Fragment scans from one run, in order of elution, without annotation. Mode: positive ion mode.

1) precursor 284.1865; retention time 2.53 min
m/z 284.1832 ... 100, 85.0264 ... 54, 143.0127 ... 15, 151.0405 ... 14, 130.0419 ... 13, 233.0699 ... 13, 193.0873 ... 13, 211.0895 ... 12, 241.0998 ... 12, 122.1013 ... 11

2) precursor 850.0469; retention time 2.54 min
m/z 807.9985 ... 100, 850.0467 ... 55, 808.1168 ... 25, 138.0581 ... 22, 129.1035 ... 22, 655.9666 ... 20, 228.9026 ... 18, 400.7194 ... 18, 90.9765 ... 18, 698.6146 ... 17

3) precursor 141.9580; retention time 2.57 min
m/z 85.0298 ... 100, 130.0255 ... 49, 95.0289 ... 41, 97.1021 ... 35, 115.9399 ... 34, 97.9658 ... 32, 131.9585 ... 32, 125.1006 ... 30, 84.9591 ... 28, 102.0902 ... 28

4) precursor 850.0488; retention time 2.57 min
m/z 808.0010 ... 100, 809.0010 ... 21, 850.0494 ... 18, 675.9828 ... 9, 808.0998 ... 7, 638.8721 ... 7, 803.1522 ... 7, 321.9322 ... 6, 96.9242 ... 6, 311.2000 ... 6

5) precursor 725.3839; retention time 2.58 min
m/z 725.3730 ... 100, 159.0920 ... 36, 466.7493 ... 30, 594.2984 ... 26, 416.2197 ... 22, 524.2684 ... 20, 323.1727 ... 17, 195.0354 ... 15, 264.0607 ... 15, 112.0901 ... 15

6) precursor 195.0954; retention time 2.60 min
m/z 138.0653 ... 100, 135.0430 ... 56, 126.9957 ... 52, 89.0587 ... 48, 179.0933 ... 47, 136.0497 ... 46, 162.9926 ... 46, 176.1090 ... 46, 132.9578 ... 44, 170.9434 ... 42

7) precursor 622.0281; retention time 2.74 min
m/z 622.0295 ... 100, 540.0098 ... 14, 287.9504 ... 6, 331.9502 ... 5, 477.9985 ... 4, 289.9442 ... 4, 267.9391 ... 4, 413.9698 ... 4, 212.9143 ... 3, 558.0123 ... 3

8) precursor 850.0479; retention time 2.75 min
m/z 808.0092 ... 100, 675.9895 ... 15, 798.2202 ... 14, 850.0548 ... 13, 228.9084 ... 12, 808.9937 ... 11, 348.9638 ... 11, 199.9781 ... 11, 458.1055 ... 11, 295.2665 ... 11

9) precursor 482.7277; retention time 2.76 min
m/z 482.7266 ... 100, 110.0698 ... 29, 86.0973 ... 22, 327.8109 ... 16, 159.0924 ... 15, 132.1033 ... 9, 324.1551 ... 9, 256.0937 ... 6, 397.1906 ... 6, 399.1832 ... 6

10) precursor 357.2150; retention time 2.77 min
m/z 357.2137 ... 100, 250.1556 ... 60, 216.1215 ... 25, 143.0937 ... 18, 217.1261 ... 13, 123.1172 ... 11, 115.0439 ... 8, 159.0670 ... 8, 202.1042 ... 7, 181.0611 ... 6

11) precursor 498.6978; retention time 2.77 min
m/z 498.6960 ... 100, 131.0678 ... 39, 323.0889 ... 28, 310.0979 ... 25, 382.7794 ... 25, 387.0275 ... 25, 86.0942 ... 24, 365.0931 ... 22, 354.1043 ... 21, 209.0302 ... 20

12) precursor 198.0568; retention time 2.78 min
m/z 198.0571 ... 100, 180.0474 ... 62, 150.0909 ... 21, 181.0549 ... 20, 165.0233 ... 15, 136.0193 ... 10, 166.0289 ... 8, 120.0751 ... 4, 151.0968 ... 4, 167.0343 ... 4

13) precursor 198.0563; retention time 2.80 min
m/z 198.0559 ... 100, 180.0473 ... 50, 165.0238 ... 13, 181.0546 ... 13, 166.0284 ... 8, 150.0903 ... 7, 168.0404 ... 3, 148.0588 ... 3, 158.9594 ... 3, 151.9707 ... 3

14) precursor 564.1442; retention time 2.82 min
m/z 407.0921 ... 100, 408.0966 ... 29, 214.0167 ... 25, 389.0806 ... 21, 268.0497 ... 18, 232.0270 ... 16, 250.0379 ... 10, 390.0841 ... 5, 172.0061 ... 4, 202.0164 ... 4

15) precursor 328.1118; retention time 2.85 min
m/z 328.1123 ... 100, 269.1267 ... 11, 280.1028 ... 10, 120.0790 ... 8, 121.0993 ... 7, 187.1441 ... 7, 123.0828 ... 6, 303.1871 ... 6, 130.9804 ... 6, 207.0493 ... 6

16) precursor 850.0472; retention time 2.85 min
m/z 808.0029 ... 100, 808.9953 ... 17, 319.9293 ... 11, 155.9777 ... 10, 193.9998 ... 9, 633.2704 ... 9, 675.9459 ... 9, 807.9319 ... 9, 225.9337 ... 8, 639.2871 ... 8

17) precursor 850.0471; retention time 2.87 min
m/z 808.0049 ... 100, 809.0037 ... 31, 850.0489 ... 15, 407.9188 ... 11, 655.6288 ... 10, 314.0232 ... 10, 403.2165 ... 9, 300.9171 ... 9, 237.0296 ... 9, 473.0801 ... 9

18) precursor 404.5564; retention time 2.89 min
m/z 86.0954 ... 100, 132.1010 ... 64, 159.0953 ... 32, 102.0555 ... 16, 93.0705 ... 11, 396.2075 ... 11, 245.1730 ... 11, 283.1010 ... 10, 309.0458 ... 10, 389.2391 ... 10

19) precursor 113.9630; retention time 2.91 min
m/z 113.9629 ... 100, 90.9489 ... 14, 106.9608 ... 12, 91.0221 ... 4

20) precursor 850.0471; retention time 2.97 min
m/z 808.0004 ... 100, 675.9853 ... 21, 319.9320 ... 20, 245.9359 ... 19, 543.9628 ... 18, 655.9738 ... 18, 809.0095 ... 18, 451.9514 ... 15, 685.4562 ... 13, 147.1105 ... 13

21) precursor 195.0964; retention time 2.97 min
m/z 195.0936 ... 100, 135.0434 ... 72, 138.0675 ... 36, 137.0608 ... 21, 170.9720 ... 17, 182.8303 ... 17, 142.0180 ... 14, 126.0548 ... 14, 89.0587 ... 13, 191.0335 ... 13

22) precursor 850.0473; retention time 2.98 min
m/z 808.0058 ... 100, 850.0449 ... 60, 243.9450 ... 20, 121.0341 ... 18, 808.9819 ... 18, 319.9315 ... 14, 256.9511 ... 13, 346.8860 ... 13, 129.9369 ... 12, 435.9864 ... 12

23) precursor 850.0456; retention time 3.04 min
m/z 808.0013 ... 100, 850.0500 ... 32, 809.0009 ... 19, 675.9822 ... 15, 308.9652 ... 9, 720.9137 ... 9, 680.8124 ... 8, 785.7600 ... 8, 238.1588 ... 8, 567.8936 ... 8

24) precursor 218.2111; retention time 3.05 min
m/z 218.2131 ... 100, 117.9560 ... 13, 95.0769 ... 12, 184.0248 ... 11, 175.9104 ... 10, 174.1811 ... 9, 183.9743 ... 9, 157.0089 ... 9, 159.9418 ... 9, 153.0867 ... 8

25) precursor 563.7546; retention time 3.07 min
m/z 563.7504 ... 100, 504.2465 ... 50, 503.7354 ... 46, 546.2507 ... 27, 555.2614 ... 26, 505.2316 ... 25, 511.7097 ... 24, 545.7362 ... 23, 536.7401 ... 22, 554.7587 ... 21

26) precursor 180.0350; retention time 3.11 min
m/z 180.0325 ... 100, 165.0096 ... 45, 137.0134 ... 18, 166.0120 ... 15, 114.9324 ... 12, 164.1053 ... 12, 139.9619 ... 12, 161.0439 ... 11, 162.9426 ... 10, 140.9462 ... 10

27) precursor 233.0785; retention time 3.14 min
m/z 233.0804 ... 100, 173.1229 ... 12, 186.0471 ... 11, 137.9616 ... 10, 170.1329 ... 10, 213.1147 ... 9, 162.0096 ... 9, 163.0310 ... 8, 132.9708 ... 8, 140.9799 ... 8

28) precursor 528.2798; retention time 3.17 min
m/z 86.0958 ... 100, 251.1539 ... 59, 132.1024 ... 58, 245.1864 ... 43, 453.7259 ... 33, 166.0616 ... 25, 234.1205 ... 18, 397.1878 ... 18, 406.1934 ... 16, 110.0726 ... 14

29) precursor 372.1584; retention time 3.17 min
m/z 372.1609 ... 100, 176.0813 ... 80, 148.0508 ... 32, 148.0865 ... 10, 239.1321 ... 7, 177.0779 ... 5, 138.0088 ... 5, 203.9076 ... 5, 235.0486 ... 5, 211.0280 ... 4

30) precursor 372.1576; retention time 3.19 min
m/z 372.1620 ... 100, 176.0833 ... 40, 148.0513 ... 26, 178.0690 ... 12, 180.9846 ... 12, 215.1075 ... 11, 104.1081 ... 10, 226.0116 ... 10, 246.1496 ... 10, 92.0334 ... 9

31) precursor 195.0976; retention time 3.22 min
m/z 195.0980 ... 100, 135.0454 ... 23, 107.0899 ... 19, 110.9762 ... 15, 154.9902 ... 15, 157.0087 ... 14, 136.0442 ... 13, 154.0258 ... 12, 177.0528 ... 12, 133.9301 ... 12

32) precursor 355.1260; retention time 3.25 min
m/z 355.1295 ... 100, 323.1009 ... 66, 324.1047 ... 7, 279.1061 ... 6, 311.1090 ... 5, 254.0467 ... 4, 276.0287 ... 4, 149.0615 ... 4, 100.9905 ... 4, 186.9849 ... 4

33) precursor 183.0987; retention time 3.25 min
m/z 159.9672 ... 100, 141.9585 ... 36, 156.1445 ... 28, 113.9591 ... 19, 131.9665 ... 19, 95.0822 ... 18, 90.9497 ... 16, 106.9447 ... 16, 159.1328 ... 16, 124.0876 ... 15

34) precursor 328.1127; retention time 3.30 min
m/z 328.1132 ... 100, 280.1052 ... 15, 255.1149 ... 13, 149.0720 ... 11, 150.0915 ... 11, 314.0902 ... 10, 166.1251 ... 10, 241.1130 ... 8, 136.0812 ... 8, 165.0266 ... 8

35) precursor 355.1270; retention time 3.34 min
m/z 323.1035 ... 100, 355.1285 ... 77, 324.1081 ... 15, 260.8731 ... 8, 279.1121 ... 8, 261.0832 ... 8, 280.1230 ... 8, 97.0644 ... 8, 296.1273 ... 7, 210.0956 ... 7

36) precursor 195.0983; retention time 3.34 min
m/z 148.1136 ... 100, 123.0383 ... 58, 138.0626 ... 58, 177.0836 ... 53, 123.0146 ... 50, 153.0139 ... 49, 135.1186 ... 41, 154.9689 ... 40, 158.9913 ... 36, 166.0452 ... 32

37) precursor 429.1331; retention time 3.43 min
m/z 142.9396 ... 100, 202.1050 ... 28, 427.2135 ... 24, 178.9621 ... 20, 296.1579 ... 17, 292.7927 ... 16, 221.1985 ... 16, 236.0271 ... 16, 283.0733 ... 16, 292.0425 ... 16

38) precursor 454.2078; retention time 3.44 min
m/z 278.1723 ... 100, 149.0581 ... 20, 279.1901 ... 16, 285.1194 ... 12, 320.9870 ... 11, 193.0856 ... 11, 104.1075 ... 10, 451.3056 ... 10, 165.0884 ... 10, 293.8981 ... 10

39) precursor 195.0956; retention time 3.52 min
m/z 195.0954 ... 100, 84.0829 ... 15, 179.1121 ... 12, 193.1023 ... 12, 127.0508 ... 12, 139.1167 ... 11, 186.1349 ... 10, 172.9346 ... 9, 119.0839 ... 9, 164.0272 ... 9

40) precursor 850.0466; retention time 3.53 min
m/z 807.9962 ... 100, 850.0447 ... 19, 808.9960 ... 16, 524.9438 ... 11, 563.9698 ... 11, 675.9846 ... 10, 599.6771 ... 9, 704.8356 ... 9, 387.9897 ... 9, 623.5145 ... 9

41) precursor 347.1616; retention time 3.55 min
m/z 215.1166 ... 100, 202.1068 ... 31, 218.1582 ... 28, 125.0177 ... 24, 281.1836 ... 23, 187.0352 ... 22, 216.1175 ... 22, 261.1588 ... 20, 257.1029 ... 20, 150.9680 ... 19

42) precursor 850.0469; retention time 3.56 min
m/z 807.9984 ... 100, 808.9991 ... 18, 675.9792 ... 15, 227.9251 ... 10, 348.9566 ... 9, 385.7292 ... 8, 807.8253 ... 7, 315.1404 ... 7, 668.4230 ... 6, 86.0948 ... 6

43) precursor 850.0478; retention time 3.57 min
m/z 808.0044 ... 100, 850.0424 ... 39, 809.0195 ... 15, 675.9731 ... 14, 543.9545 ... 10, 411.9415 ... 9, 167.9377 ... 8, 806.8607 ... 7, 646.9747 ... 7, 175.9884 ... 7

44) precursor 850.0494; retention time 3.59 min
m/z 808.0027 ... 100, 808.9985 ... 20, 299.9308 ... 11, 431.9166 ... 11, 230.9403 ... 10, 166.9197 ... 9, 318.8413 ... 9, 588.9926 ... 9, 667.3867 ... 9, 185.9471 ... 9

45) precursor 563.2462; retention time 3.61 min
m/z 563.2496 ... 100, 387.2173 ... 51, 344.1151 ... 27, 388.2238 ... 20, 311.0936 ... 20, 363.1582 ... 18, 351.1739 ... 18, 533.5020 ... 16, 389.2310 ... 15, 450.0697 ... 14

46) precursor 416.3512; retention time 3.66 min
m/z 416.3536 ... 100, 299.1405 ... 11, 414.6891 ... 4, 109.0574 ... 4, 235.1258 ... 4, 137.0569 ... 4, 319.0251 ... 4, 332.2171 ... 3, 291.9451 ... 3, 104.1053 ... 3

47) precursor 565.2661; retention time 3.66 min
m/z 565.2679 ... 100, 389.2306 ... 43, 390.2375 ... 27, 407.2449 ... 13, 379.2397 ... 12, 227.1145 ... 11, 337.1196 ... 11, 237.0815 ... 10, 344.1725 ... 10, 475.9910 ... 10

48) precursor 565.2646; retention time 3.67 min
m/z 565.2689 ... 100, 184.0686 ... 26, 284.9621 ... 22, 220.8866 ... 18, 389.2386 ... 18, 432.4371 ... 18, 532.0062 ... 17, 434.1848 ... 16, 255.0690 ... 16, 416.4698 ... 15

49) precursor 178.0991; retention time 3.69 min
m/z 178.1018 ... 100, 83.0858 ... 11, 158.9755 ... 11, 154.1241 ... 10, 101.1149 ... 10, 172.0148 ... 10, 154.0286 ... 9, 102.0905 ... 9, 125.0934 ... 8, 149.0217 ... 8

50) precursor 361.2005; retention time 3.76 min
m/z 361.2006 ... 100, 163.1124 ... 11, 185.1293 ... 11, 265.1600 ... 9, 195.0967 ... 7, 201.0497 ... 6, 240.9808 ... 6, 241.1551 ... 6, 285.1808 ... 6, 269.1274 ... 6

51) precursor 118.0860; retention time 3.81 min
m/z 118.0842 ... 100, 105.8553 ... 17, 87.0053 ... 9, 96.9923 ... 7, 90.9423 ... 7, 114.9545 ... 6

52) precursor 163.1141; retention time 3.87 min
m/z 163.1127 ... 100, 145.1059 ... 21, 160.0688 ... 17, 127.0952 ... 17, 77.0050 ... 16, 140.0553 ... 16, 119.9909 ... 15, 149.0636 ... 14, 135.0288 ... 13, 98.0124 ... 12

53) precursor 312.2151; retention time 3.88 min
m/z 312.2193 ... 100, 85.0284 ... 57, 253.1488 ... 31, 298.1787 ... 28, 88.0374 ... 22, 239.1516 ... 22, 218.0243 ... 20, 277.0467 ... 19, 239.1190 ... 18, 225.0179 ... 17

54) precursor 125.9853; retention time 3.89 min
m/z 84.9582 ... 100, 95.0507 ... 18, 100.0226 ... 13, 111.0147 ... 11

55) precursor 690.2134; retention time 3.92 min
m/z 173.1292 ... 100, 217.1352 ... 30, 227.1050 ... 28, 120.0789 ... 28, 201.1234 ... 27, 174.1340 ... 24, 301.1164 ... 23, 130.0898 ... 22, 355.1713 ... 18, 202.1329 ... 17

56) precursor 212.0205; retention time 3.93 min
m/z 212.0212 ... 100, 167.9936 ... 66, 194.0163 ... 48, 165.9773 ... 23, 135.0150 ... 22, 169.0631 ... 14, 159.1175 ... 13, 97.0636 ... 12, 210.0875 ... 11, 127.9502 ... 11

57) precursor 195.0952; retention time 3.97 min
m/z 189.0373 ... 100, 167.1223 ... 97, 99.0426 ... 95, 139.1095 ... 87, 163.1452 ... 87, 159.0159 ... 84, 136.0457 ... 82, 149.0827 ... 68, 135.0785 ... 32

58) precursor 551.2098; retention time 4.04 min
m/z 375.1783 ... 100, 551.2124 ... 51, 376.1788 ... 27, 526.9928 ... 14, 377.1870 ... 10, 197.0842 ... 6, 536.9986 ... 6, 115.9597 ... 6, 516.8809 ... 5, 532.3107 ... 4

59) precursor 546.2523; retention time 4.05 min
m/z 197.0816 ... 100, 375.1788 ... 23, 198.0845 ... 14, 335.1848 ... 10, 182.0586 ... 9, 360.1522 ... 7, 372.1738 ... 7, 151.0709 ... 7, 237.1233 ... 7, 526.9753 ... 6

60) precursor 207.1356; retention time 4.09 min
m/z 207.1346 ... 100, 130.0642 ... 43, 191.0864 ... 13, 125.0027 ... 12, 190.0887 ... 11, 149.0631 ... 10, 183.0113 ... 10, 139.1092 ... 9, 167.0349 ... 7, 165.1160 ... 7

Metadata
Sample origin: Homo sapiens
Mass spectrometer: maXis 4G
Preparation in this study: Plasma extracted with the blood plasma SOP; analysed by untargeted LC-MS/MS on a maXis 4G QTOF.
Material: blood plasma
Clinical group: liver cirrhosis
Title: Nobel twin study blood plasma
